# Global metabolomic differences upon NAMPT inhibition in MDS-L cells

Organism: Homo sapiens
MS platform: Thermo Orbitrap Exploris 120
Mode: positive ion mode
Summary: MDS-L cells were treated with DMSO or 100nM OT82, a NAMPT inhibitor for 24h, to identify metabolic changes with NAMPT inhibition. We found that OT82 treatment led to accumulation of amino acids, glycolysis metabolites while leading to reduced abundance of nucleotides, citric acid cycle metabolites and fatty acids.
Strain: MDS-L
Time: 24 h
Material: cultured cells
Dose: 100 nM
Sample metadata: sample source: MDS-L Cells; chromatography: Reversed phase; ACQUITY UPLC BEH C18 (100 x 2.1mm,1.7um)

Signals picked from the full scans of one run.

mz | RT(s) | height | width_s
382.316 | 140 | 5.0e4 | 2
710.519 | 140 | 4.6e4 | 9
845.524 | 140 | 4.3e4 | 1
366.321 | 140 | 3.9e4 | 2
321.264 | 140 | 3.6e4 | 1
243.136 | 140 | 3.6e4 | 2
90.009 | 140 | 3.5e4 | 5
299.219 | 141 | 1.6e5 | 2
322.295 | 141 | 6.5e4 | 1
159.969 | 141 | 6.0e4 | 2
277.237 | 141 | 4.8e4 | 1
294.264 | 141 | 4.1e4 | 2
267.172 | 141 | 3.3e5 | 2
796.543 | 141 | 1.5e5 | 1
312.230 | 141 | 1.3e5 | 2
384.230 | 141 | 1.2e5 | 1
289.154 | 141 | 8.4e4 | 2
801.498 | 141 | 7.8e4 | 2
241.177 | 141 | 7.4e4 | 2
219.195 | 141 | 5.7e4 | 2
361.154 | 141 | 4.9e4 | 1
322.238 | 141 | 4.4e4 | 1
339.172 | 141 | 3.9e4 | 1
752.516 | 141 | 2.2e5 | 1
757.471 | 141 | 1.3e5 | 1
235.169 | 141 | 5.6e4 | 1
113.071 | 141 | 4.1e5 | 1
83.061 | 141 | 2.1e5 | 1
179.093 | 141 | 5.5e4 | 4
176.106 | 141 | 3.6e4 | 3
708.490 | 142 | 3.9e5 | 2
708.512 | 142 | 3.8e5 | 7
713.445 | 142 | 2.1e5 | 2
204.138 | 142 | 4.1e4 | 1
162.104 | 142 | 5.9e4 | 1
692.495 | 142 | 3.0e4 | 2
365.136 | 142 | 4.5e5 | 2
358.295 | 142 | 3.2e5 | 3
669.419 | 142 | 3.0e5 | 1
368.352 | 142 | 2.4e5 | 4
330.264 | 142 | 2.3e5 | 3
388.212 | 142 | 1.3e5 | 2
386.363 | 142 | 7.7e4 | 4
313.237 | 142 | 6.0e4 | 2
351.193 | 142 | 5.4e4 | 2
440.421 | 143 | 4.1e5 | 1
625.393 | 143 | 3.6e5 | 2
198.185 | 143 | 7.4e4 | 2
648.469 | 143 | 5.0e4 | 1
730.246 | 143 | 4.7e4 | 4
163.075 | 143 | 3.9e4 | 1
468.452 | 143 | 3.1e4 | 1
581.366 | 143 | 4.2e5 | 2
103.956 | 143 | 5.2e4 | 15
604.442 | 143 | 4.8e4 | 1
393.309 | 143 | 3.9e4 | 5
703.215 | 143 | 3.2e4 | 3
459.356 | 143 | 1.2e5 | 2
445.256 | 143 | 8.1e4 | 2
83.061 | 143 | 4.2e5 | 1
383.204 | 143 | 1.2e5 | 2
560.416 | 143 | 8.9e4 | 1
309.326 | 143 | 8.2e4 | 4
125.071 | 143 | 7.7e4 | 1
159.969 | 143 | 5.9e4 | 1
707.170 | 144 | 1.2e5 | 4
516.390 | 144 | 1.2e5 | 1
617.369 | 144 | 8.7e4 | 1
221.154 | 144 | 7.6e4 | 1
306.264 | 144 | 6.5e4 | 2
634.428 | 144 | 5.5e4 | 1
508.857 | 144 | 5.1e4 | 14
371.327 | 144 | 4.7e4 | 2
616.463 | 144 | 4.1e4 | 2
639.885 | 144 | 3.6e4 | 2
364.930 | 144 | 3.3e4 | 2
576.844 | 144 | 3.2e4 | 3
456.839 | 144 | 3.0e4 | 2
449.287 | 144 | 4.8e5 | 2
444.332 | 144 | 2.5e5 | 2
472.363 | 144 | 1.5e5 | 1
614.892 | 144 | 1.1e5 | 2
612.414 | 144 | 9.4e4 | 2
99.014 | 144 | 7.8e4 | 3
200.201 | 144 | 3.1e4 | 4
405.261 | 144 | 2.7e5 | 2
592.879 | 144 | 1.8e5 | 2
79.029 | 144 | 1.0e5 | 84
400.307 | 144 | 9.0e4 | 1
595.356 | 144 | 7.4e4 | 2
154.990 | 144 | 3.9e5 | 7
430.389 | 144 | 3.6e5 | 4
590.401 | 144 | 1.8e5 | 2
361.234 | 144 | 1.3e5 | 2
405.168 | 144 | 9.6e4 | 2
103.956 | 144 | 8.9e4 | 23
428.337 | 144 | 8.6e4 | 1
384.310 | 144 | 6.4e4 | 1
428.244 | 144 | 4.0e4 | 1
270.978 | 144 | 3.9e4 | 5
356.279 | 144 | 3.7e4 | 1
175.131 | 144 | 3.0e4 | 19
570.865 | 145 | 3.8e5 | 1
568.388 | 145 | 3.5e5 | 2
428.373 | 145 | 9.3e4 | 3
582.404 | 145 | 7.0e4 | 2
528.411 | 145 | 6.6e4 | 2
99.512 | 145 | 5.4e4 | 5
702.214 | 145 | 5.0e4 | 4
268.300 | 145 | 5.0e4 | 3
572.437 | 145 | 3.8e4 | 2
243.942 | 145 | 3.8e4 | 10
91.054 | 145 | 4.2e5 | 4
551.330 | 145 | 2.9e5 | 2
573.343 | 145 | 2.1e5 | 2
560.390 | 145 | 9.9e4 | 2
484.385 | 145 | 8.2e4 | 2
562.868 | 145 | 5.8e4 | 1
489.340 | 145 | 5.7e4 | 2
533.367 | 145 | 5.7e4 | 2
301.141 | 145 | 4.0e4 | 2
394.329 | 145 | 3.4e4 | 1
529.317 | 145 | 3.8e5 | 2
279.159 | 145 | 2.3e5 | 2
538.377 | 145 | 1.6e5 | 2
149.023 | 145 | 9.6e4 | 2
67.042 | 145 | 8.6e4 | 11
440.358 | 146 | 7.0e4 | 2
493.835 | 146 | 3.9e4 | 2
101.071 | 146 | 1.7e5 | 1
163.098 | 146 | 1.4e5 | 1
113.107 | 146 | 1.1e5 | 1
95.061 | 146 | 8.4e4 | 1
540.855 | 146 | 8.3e4 | 2
74.060 | 146 | 7.3e4 | 1
108.068 | 146 | 6.8e4 | 2
176.106 | 146 | 4.6e4 | 2
125.090 | 146 | 4.5e4 | 3
445.120 | 146 | 3.7e4 | 7
401.287 | 146 | 2.0e5 | 1
496.828 | 146 | 1.8e5 | 2
516.364 | 146 | 1.7e5 | 2
518.841 | 146 | 1.6e5 | 2
396.333 | 146 | 8.9e4 | 2
82.048 | 146 | 8.6e4 | 19
947.592 | 146 | 6.7e4 | 2
242.096 | 146 | 3.8e4 | 16
541.799 | 146 | 3.4e4 | 2
291.230 | 146 | 3.3e4 | 2
512.813 | 146 | 3.1e4 | 2
357.262 | 146 | 1.6e5 | 2
942.636 | 146 | 1.4e5 | 2
258.243 | 146 | 7.0e4 | 4
471.821 | 146 | 6.9e4 | 1
474.299 | 146 | 5.0e4 | 2
388.851 | 146 | 3.8e4 | 12
493.277 | 146 | 3.2e4 | 2
335.279 | 146 | 3.1e4 | 1
494.350 | 147 | 1.1e5 | 2
349.236 | 147 | 8.5e4 | 4
352.305 | 147 | 6.4e4 | 2
380.337 | 147 | 5.4e4 | 2
449.809 | 147 | 5.2e4 | 1
384.266 | 147 | 4.0e4 | 1
604.406 | 147 | 3.9e4 | 2
291.253 | 147 | 3.6e4 | 1
648.433 | 147 | 3.5e4 | 2
898.610 | 147 | 5.0e5 | 2
903.566 | 147 | 2.3e5 | 2
313.235 | 147 | 1.9e5 | 2
467.102 | 147 | 1.7e5 | 8
452.286 | 147 | 9.9e4 | 1
474.815 | 147 | 8.4e4 | 2
336.311 | 147 | 8.4e4 | 2
497.271 | 147 | 5.8e4 | 2
477.282 | 147 | 4.4e4 | 2
308.280 | 147 | 3.3e4 | 1
385.379 | 147 | 3.2e4 | 3
471.264 | 147 | 3.0e4 | 2
430.273 | 147 | 5.4e4 | 2
526.447 | 147 | 5.2e4 | 3
438.288 | 147 | 4.2e4 | 2
521.309 | 147 | 4.1e4 | 2
926.641 | 147 | 3.9e4 | 2
99.013 | 147 | 3.9e4 | 2
565.335 | 147 | 3.8e4 | 3
443.240 | 147 | 5.9e4 | 4
882.615 | 147 | 4.8e4 | 2
459.236 | 147 | 4.5e4 | 2
475.258 | 147 | 4.1e4 | 2
427.795 | 147 | 3.5e4 | 1
159.969 | 147 | 3.5e4 | 4
560.379 | 147 | 3.4e4 | 2
483.381 | 147 | 2.9e4 | 3
838.589 | 148 | 1.1e5 | 2
269.209 | 148 | 4.9e4 | 3
83.061 | 148 | 3.7e5 | 1
419.251 | 148 | 2.3e5 | 2
371.183 | 148 | 9.6e4 | 2
592.327 | 148 | 6.8e4 | 1
394.259 | 148 | 4.2e4 | 2
569.251 | 148 | 3.8e4 | 1
883.501 | 148 | 3.2e4 | 2
831.487 | 148 | 2.9e4 | 1
468.102 | 148 | 5.4e4 | 9
839.474 | 148 | 4.2e4 | 2
794.564 | 148 | 1.6e5 | 2
787.461 | 148 | 3.3e4 | 2
750.537 | 149 | 2.7e5 | 2
743.435 | 149 | 5.0e4 | 2
795.448 | 149 | 4.5e4 | 2
469.099 | 149 | 3.8e4 | 7
556.457 | 149 | 3.8e4 | 4
99.055 | 149 | 4.9e5 | 2
70.065 | 149 | 7.2e4 | 3
125.090 | 149 | 4.3e4 | 4
119.086 | 149 | 3.5e4 | 6
533.847 | 149 | 3.5e4 | 4
591.351 | 149 | 3.0e4 | 1
98.071 | 149 | 9.1e4 | 2
95.061 | 149 | 8.3e4 | 2
110.071 | 149 | 7.9e4 | 2
122.071 | 149 | 7.1e4 | 2
96.068 | 149 | 6.3e4 | 2
136.087 | 149 | 5.5e4 | 2
699.409 | 149 | 5.3e4 | 2
751.422 | 149 | 3.5e4 | 2
441.189 | 149 | 3.2e4 | 2
121.064 | 149 | 3.1e4 | 2
161.082 | 149 | 3.1e4 | 3
524.827 | 149 | 2.9e4 | 12
706.511 | 150 | 3.1e5 | 2
662.484 | 150 | 3.0e5 | 2
448.291 | 150 | 2.9e5 | 11
655.382 | 150 | 6.0e4 | 2
399.272 | 150 | 3.7e4 | 1
427.221 | 150 | 3.7e4 | 3
163.098 | 150 | 1.1e5 | 2
579.275 | 150 | 5.4e4 | 2
167.129 | 150 | 5.0e4 | 3
179.093 | 150 | 4.8e4 | 3
355.246 | 150 | 4.3e4 | 1
149.082 | 150 | 4.0e4 | 3
138.066 | 150 | 3.4e4 | 2
160.074 | 150 | 3.0e4 | 3
512.335 | 150 | 3.0e4 | 2
82.053 | 150 | 2.9e4 | 2
83.061 | 150 | 4.0e5 | 3
111.092 | 150 | 1.4e5 | 1
101.071 | 150 | 1.4e5 | 3
112.087 | 150 | 1.0e5 | 2
97.076 | 150 | 1.0e5 | 2
602.351 | 150 | 9.6e4 | 2
153.113 | 150 | 7.2e4 | 3
155.129 | 150 | 5.1e4 | 3
140.118 | 150 | 5.0e4 | 2
103.087 | 150 | 4.5e4 | 2
72.081 | 150 | 4.5e4 | 4
509.355 | 150 | 4.2e4 | 2
151.098 | 150 | 3.8e4 | 2
169.145 | 150 | 3.3e4 | 2
489.821 | 150 | 7.9e4 | 2
487.342 | 150 | 5.8e4 | 2
760.823 | 150 | 4.0e4 | 14
618.458 | 151 | 3.3e5 | 2
113.107 | 151 | 8.5e4 | 2
611.356 | 151 | 5.0e4 | 2
120.056 | 151 | 3.8e4 | 2
529.373 | 151 | 3.4e4 | 1
361.271 | 151 | 3.3e4 | 2
685.204 | 151 | 3.1e4 | 3
109.076 | 151 | 3.0e4 | 2
574.432 | 151 | 3.5e5 | 2
467.807 | 151 | 8.1e4 | 4
567.329 | 151 | 4.8e4 | 2
586.453 | 151 | 3.8e4 | 1
465.330 | 151 | 3.6e4 | 4
89.507 | 151 | 2.3e5 | 7
470.285 | 151 | 5.5e4 | 4
448.272 | 151 | 5.3e4 | 3
659.477 | 151 | 3.0e4 | 1
530.406 | 151 | 3.8e5 | 2
530.348 | 151 | 3.2e5 | 1
570.473 | 151 | 1.7e5 | 4
578.348 | 151 | 5.8e4 | 1
542.427 | 151 | 5.0e4 | 2
523.246 | 151 | 4.6e4 | 2
510.277 | 151 | 4.4e4 | 1
441.321 | 151 | 2.9e4 | 2
486.379 | 152 | 4.7e5 | 2
442.353 | 152 | 3.9e5 | 2
414.322 | 152 | 2.8e5 | 2
190.135 | 152 | 4.3e4 | 2
116.107 | 152 | 4.0e4 | 17
511.834 | 152 | 3.9e4 | 5
547.383 | 152 | 3.5e4 | 1
409.383 | 152 | 3.4e4 | 12
824.574 | 152 | 3.0e4 | 4
375.251 | 152 | 3.0e5 | 2
398.327 | 152 | 1.2e5 | 2
780.550 | 152 | 7.9e4 | 6
498.400 | 152 | 7.1e4 | 2
503.357 | 152 | 5.9e4 | 2
370.295 | 152 | 5.7e4 | 2
386.327 | 152 | 5.4e4 | 2
829.529 | 152 | 3.1e4 | 2
363.251 | 152 | 3.4e5 | 2
492.298 | 152 | 4.6e4 | 3
459.330 | 153 | 1.0e5 | 2
454.374 | 153 | 7.0e4 | 3
785.503 | 153 | 3.1e4 | 4
99.055 | 153 | 1.2e5 | 1
736.521 | 153 | 7.3e4 | 2
443.241 | 153 | 6.1e4 | 2
441.282 | 153 | 5.8e4 | 1
741.477 | 153 | 5.6e4 | 2
453.168 | 153 | 4.1e4 | 7
415.303 | 153 | 1.4e5 | 2
410.348 | 153 | 4.2e4 | 2
485.113 | 153 | 3.4e5 | 1
534.275 | 153 | 7.3e4 | 1
511.199 | 153 | 5.1e4 | 1
366.321 | 153 | 4.8e4 | 2
394.353 | 153 | 4.7e4 | 2
463.131 | 153 | 4.2e4 | 1
501.087 | 153 | 3.3e4 | 1
548.314 | 153 | 3.1e4 | 1
371.277 | 154 | 1.5e5 | 2
692.495 | 154 | 8.6e4 | 2
697.450 | 154 | 5.3e4 | 4
421.794 | 154 | 3.5e4 | 2
445.120 | 154 | 2.9e4 | 1
99.055 | 154 | 2.9e5 | 2
327.251 | 154 | 2.3e5 | 2
648.469 | 154 | 9.5e4 | 5
350.327 | 154 | 8.7e4 | 2
179.093 | 154 | 4.6e4 | 2
322.295 | 154 | 3.6e4 | 2
822.483 | 154 | 3.1e4 | 4
111.092 | 154 | 8.5e4 | 2
163.098 | 154 | 7.9e4 | 2
653.424 | 154 | 6.5e4 | 4
305.269 | 154 | 2.9e4 | 1
361.177 | 154 | 3.0e4 | 1
113.071 | 155 | 3.7e5 | 2
83.061 | 155 | 2.2e5 | 2
604.442 | 155 | 9.7e4 | 4
283.224 | 155 | 8.0e4 | 2
609.398 | 155 | 6.2e4 | 4
465.820 | 155 | 3.8e4 | 2
399.214 | 155 | 3.0e4 | 5
722.555 | 155 | 3.3e4 | 9
688.521 | 155 | 1.2e5 | 2
560.416 | 155 | 8.1e4 | 4
565.371 | 155 | 7.5e4 | 2
693.476 | 155 | 7.1e4 | 2
746.510 | 155 | 5.8e4 | 42
311.219 | 155 | 5.0e4 | 1
443.807 | 155 | 4.4e4 | 2
737.503 | 155 | 3.1e4 | 4
424.272 | 156 | 3.1e4 | 2
770.851 | 156 | 1.0e5 | 11
521.345 | 156 | 7.6e4 | 2
516.390 | 156 | 3.9e4 | 2
906.826 | 156 | 3.8e4 | 8
644.495 | 156 | 1.7e5 | 2
649.450 | 156 | 1.1e5 | 2
477.319 | 156 | 5.2e4 | 2
502.293 | 156 | 3.9e4 | 7
378.322 | 156 | 3.7e4 | 2
600.469 | 157 | 2.6e5 | 2
605.424 | 157 | 1.6e5 | 2
408.230 | 157 | 3.0e4 | 1
710.395 | 157 | 1.1e5 | 2
863.250 | 157 | 7.6e4 | 2
556.442 | 157 | 4.4e5 | 2
700.314 | 157 | 3.7e5 | 2
727.275 | 157 | 3.5e5 | 2
561.398 | 157 | 3.1e5 | 2
795.263 | 157 | 1.4e5 | 2
974.959 | 157 | 5.5e4 | 1
931.237 | 157 | 5.0e4 | 2
680.348 | 157 | 4.5e4 | 1
584.474 | 157 | 3.5e4 | 2
113.071 | 157 | 4.7e5 | 2
85.076 | 157 | 4.6e5 | 1
99.055 | 157 | 4.4e5 | 1
83.061 | 157 | 3.3e5 | 1
675.262 | 157 | 1.0e5 | 2
113.107 | 157 | 7.0e4 | 2
95.061 | 157 | 6.2e4 | 1
108.068 | 157 | 5.4e4 | 1
107.061 | 157 | 5.0e4 | 2
87.092 | 158 | 2.4e5 | 1
128.118 | 158 | 2.0e5 | 2
140.082 | 158 | 1.6e5 | 3
123.079 | 158 | 1.4e5 | 2
126.103 | 158 | 1.3e5 | 1
111.092 | 158 | 1.2e5 | 1
540.447 | 158 | 8.8e4 | 2
